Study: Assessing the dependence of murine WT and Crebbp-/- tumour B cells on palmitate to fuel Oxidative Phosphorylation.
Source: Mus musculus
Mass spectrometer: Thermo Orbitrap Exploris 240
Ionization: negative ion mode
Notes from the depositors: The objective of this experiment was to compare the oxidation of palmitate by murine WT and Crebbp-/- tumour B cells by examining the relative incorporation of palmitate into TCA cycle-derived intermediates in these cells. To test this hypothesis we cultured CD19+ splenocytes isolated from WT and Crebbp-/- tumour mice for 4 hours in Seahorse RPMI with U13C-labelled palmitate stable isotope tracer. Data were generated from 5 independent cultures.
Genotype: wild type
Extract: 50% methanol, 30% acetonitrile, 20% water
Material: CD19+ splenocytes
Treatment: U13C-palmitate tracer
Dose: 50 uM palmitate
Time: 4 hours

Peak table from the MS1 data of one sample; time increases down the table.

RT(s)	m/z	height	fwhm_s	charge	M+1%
404	234.921	7.0e4	6	-	-
404	152.884	6.7e4	5	-	-
404	244.119	6.5e4	8	-	-
404	319.990	6.4e4	6	-	-
404	726.192	6.4e4	6	-	-
404	423.927	6.3e4	5	-	-
404	269.103	5.4e4	8	-	-
404	670.230	4.9e4	7	-	-
404	167.021	4.8e4	10	-	-
404	321.987	4.8e4	6	-	-
404	240.088	4.8e4	23	-	-
404	275.098	4.5e4	5	-	-
404	206.031	4.4e4	10	-	-
404	204.051	4.3e4	13	-	-
404	158.082	3.9e4	26	-	-
404	214.072	3.9e4	19	-	-
404	150.887	3.9e4	5	-	-
404	197.155	3.9e4	85	-	-
404	172.062	3.7e4	35	-	-
404	190.016	3.6e4	52	-	-
404	174.077	3.5e4	6	-	-
405	237.124	7.3e5	41	1	14
405	417.180	4.7e5	6	1	19
405	287.912	3.1e5	7	1	13
405	238.108	2.2e5	104	1	14
405	215.056	1.8e5	40	-	-
405	130.957	1.7e5	6	-	-
405	268.901	1.5e5	9	-	-
405	294.993	1.3e5	6	-	-
405	171.832	1.2e5	4	-	-
405	573.062	1.2e5	6	-	-
405	284.049	1.1e5	6	-	-
405	242.103	9.8e4	7	-	-
405	173.082	9.7e4	17	-	-
405	229.072	9.3e4	15	-	-
405	293.176	8.9e4	15	-	-
405	290.906	8.0e4	8	-	-
405	456.131	7.5e4	6	-	-
405	142.999	5.9e4	36	-	-
405	303.002	5.8e4	6	-	-
